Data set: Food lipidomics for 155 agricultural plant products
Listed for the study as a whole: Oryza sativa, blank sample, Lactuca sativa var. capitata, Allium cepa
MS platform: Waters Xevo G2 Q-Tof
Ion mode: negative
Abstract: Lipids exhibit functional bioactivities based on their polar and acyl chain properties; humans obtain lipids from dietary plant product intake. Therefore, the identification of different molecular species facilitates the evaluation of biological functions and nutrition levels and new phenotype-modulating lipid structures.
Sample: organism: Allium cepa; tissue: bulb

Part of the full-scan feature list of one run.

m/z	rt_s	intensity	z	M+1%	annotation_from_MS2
804.6504	321	9.9e2	-	-
843.6062	322	1.0e3	-	-
219.8425	322	7.7e2	-	-
829.6609	322	8.8e2	-	-
828.6451	323	1.9e3	-	-
197.8047	324	9.8e2	-	-
682.5961	325	1.2e3	1	45
843.5923	325	9.1e2	1	66
870.6679	326	1.1e3	-	-
796.5809	326	7.1e2	-	-
109.0401	327	1.1e3	-	-
197.8088	328	8.9e2	-	-
573.4531	328	7.8e2	-	-
1000.7380	328	3.9e3	-	-
691.4368	328	6.9e2	-	-
158.9751	329	1.4e3	-	-
1001.7429	329	2.1e3	1	44
158.9745	330	1.6e3	-	-
788.6647	331	7.7e2	-	-
798.6024	332	7.8e3	1	46	PE 40:2, C45H86NO8P [M-H]-
557.4621	332	1.5e3	1	46
896.5725	332	7.9e2	-	-
557.4539	332	1.8e3	-	-
531.4431	333	2.9e3	1	38
857.6084	335	1.3e3	-	-
197.8060	336	7.6e2	-	-
669.4509	336	1.4e3	-	-
671.4609	337	8.0e2	-	-
674.5891	337	6.8e2	-	-
637.5837	337	6.8e2	-	-
872.6273	337	8.7e2	1	39
197.8078	337	7.3e2	-	-
855.6350	338	1.7e3	-	-
845.6035	338	7.3e2	-	-
856.6209	338	2.0e3	-	-
180.8378	338	1.4e3	-	-
872.6379	339	7.4e2	-	-
881.6436	339	6.9e2	-	-
717.6015	340	6.8e2	-	-
686.5893	340	1.0e3	-	-
977.7481	340	2.3e3	1	41
696.6155	340	8.6e2	-	-
881.6560	340	7.1e2	-	-
716.5959	340	1.6e3	-	-
680.6187	340	8.8e2	-	-
743.6115	341	1.1e3	1	52
840.5966	341	9.8e2	-	-
976.7355	341	3.4e3	-	-
726.6270	341	1.5e3	1	56
844.6028	341	1.1e3	-	-
977.7383	342	2.1e3	-	-
886.6552	342	7.8e2	-	-
1003.7567	344	3.5e3	1	36
977.7492	344	9.3e2	-	-
916.7145	344	6.9e2	1	62
1002.7531	345	5.8e3	-	-
176.8450	345	1.6e3	-	-
1073.7260	346	9.2e2	-	-
870.6267	346	2.2e3	-	-
219.8442	346	6.8e2	-	-
813.6208	347	2.8e3	-	-
1004.7661	347	1.2e3	-	-
571.4748	347	1.1e3	1	33
195.8129	347	7.0e2	-	-
812.6175	347	5.2e3	-	-
1073.7396	347	1.0e3	-	-
814.6214	347	9.0e2	-	-
869.6527	347	8.7e2	-	-
871.6350	348	1.4e3	-	-
557.4605	348	2.4e3	-	-
856.6042	348	6.9e2	1	82
545.4586	349	3.2e3	1	40
558.4609	349	7.8e2	-	-
546.4576	349	1.7e3	-	-
1007.7346	349	1.1e3	1	59
856.6838	350	1.1e3	-	-
831.6413	351	1.2e3	1	85
698.6288	352	9.8e2	-	-
857.6584	352	8.2e2	-	-
109.0405	352	1.5e3	-	-
671.4617	352	9.3e2	-	-
856.6151	352	6.9e2	-	-
528.4536	353	1.8e3	-	-
824.6089	353	1.4e3	-	-
728.6337	354	9.6e2	-	-
527.4485	354	5.2e3	-	-
700.6008	354	2.2e3	1	50
727.6205	354	2.0e3	-	-
825.6126	354	9.7e2	-	-
710.6318	355	6.6e3	1	40	C43H84NO6-
875.6413	355	8.6e2	-	-
900.6561	355	8.6e2	1	82
873.6388	357	2.3e3	-	-
883.6685	357	1.0e4	1	65
601.4843	357	4.6e3	1	51
858.6195	357	7.2e2	-	-
978.7534	358	4.7e3	1	60
874.6450	358	1.7e3	-	-
1006.7886	359	9.3e2	-	-
871.6219	360	7.3e2	-	-
693.4524	360	7.0e2	-	-
585.4907	361	4.0e3	1	53
924.6038	361	8.5e2	1	42
826.6353	361	7.8e3	1	58	PE 42:2, C47H90NO8P [M-H]-
1004.7684	363	8.9e3	1	48
695.4594	364	8.5e2	-	-
559.4750	364	2.7e4	1	41	C36H63O4-
719.4563	364	2.5e3	1	60
622.4718	365	1.4e3	-	-
643.5066	365	1.1e3	1	62
702.6203	365	1.7e3	1	39
180.8393	365	1.2e3	-	-
158.9758	366	1.4e3	-	-
871.6338	366	9.4e2	-	-
713.6463	366	1.7e3	1	38
702.6131	367	1.6e3	1	41
729.6316	367	1.4e3	-	-
754.6527	369	7.7e2	-	-
850.6402	370	2.0e3	1	62
541.4682	370	1.4e3	-	-
724.6490	370	8.8e2	-	-
859.6677	370	1.0e4	1	58
849.6402	370	1.9e3	-	-
616.5002	372	9.9e2	1	47
615.5024	373	9.8e2	-	-
671.4646	374	7.5e2	-	-
886.6863	375	9.0e2	-	-
980.7694	375	6.2e3	1	63
885.6810	376	1.2e3	-	-
599.5071	377	2.0e3	1	43
870.6201	377	1.3e3	-	-
636.4888	378	9.0e2	1	29
101.9303	378	7.0e2	-	-
1006.7867	379	5.2e3	1	57
573.4907	379	1.5e4	1	40	C37H65O4-
733.4716	380	1.6e3	1	56
870.6301	380	8.5e2	-	-
1033.8092	383	1.1e3	-	-
738.6582	383	9.1e2	-	-
671.4733	383	7.9e2	-	-
556.4811	384	8.8e2	-	-
870.6224	384	7.8e2	1	62
555.4780	385	1.7e3	-	-
738.6666	385	1.1e3	1	40
1032.8038	385	1.2e3	-	-
197.8088	386	9.3e2	-	-
671.4616	386	9.3e2	-	-
629.5151	387	2.0e3	-	-
630.5395	388	2.4e3	1	47
669.4543	388	1.3e3	-	-
671.4701	389	1.1e3	-	-
854.6727	391	1.8e3	1	46
870.6352	391	6.9e2	-	-
613.5221	391	3.8e3	1	48
178.8421	392	2.6e3	-	-
176.8442	393	1.9e3	-	-
750.3374	393	9.4e2	-	-
587.5067	394	5.0e4	1	46	C38H67O4-
747.4897	394	6.4e3	1	57
650.5021	394	4.3e3	1	38
671.5375	394	2.3e3	1	59
1176.0176	394	2.3e3	1	92
158.9761	394	1.7e3	1	19
180.8413	394	1.2e3	-	-
623.4846	394	1.1e3	-	-
765.3593	395	7.9e2	-	-
651.5014	395	1.5e3	1	31
748.3597	395	1.1e3	1	18
657.5281	395	6.9e2	-	-
671.4585	396	7.0e2	-	-
1034.8261	401	7.6e2	-	-
1034.8149	402	8.9e2	-	-
671.4682	402	7.2e2	-	-
588.5176	403	1.0e3	-	-
691.4381	404	7.8e2	-	-
219.8439	404	6.9e2	-	-
627.5332	406	1.2e3	1	51
669.4508	406	1.4e3	-	-
158.9732	407	1.1e3	-	-
627.5402	407	7.4e2	-	-
601.5207	408	8.3e3	1	42
761.5103	408	1.6e3	1	36
109.0382	410	7.2e2	-	-
479.4829	410	1.0e3	-	-
671.4692	410	8.0e2	-	-
180.8401	412	1.2e3	-	-
1060.8371	413	8.1e2	-	-
1060.8261	414	9.1e2	1	76
671.4742	414	8.2e2	-	-
671.4616	416	9.9e2	-	-
178.8409	418	1.8e3	-	-
219.8468	418	1.0e3	-	-
669.4503	419	1.4e3	1	42
178.8422	420	2.6e3	-	-
641.5519	420	2.2e3	1	45
587.5082	420	8.7e2	-	-
615.5363	422	1.3e4	1	46
776.5199	422	1.3e3	1	32
775.5131	423	1.5e3	-	-
678.5272	423	1.5e3	-	-
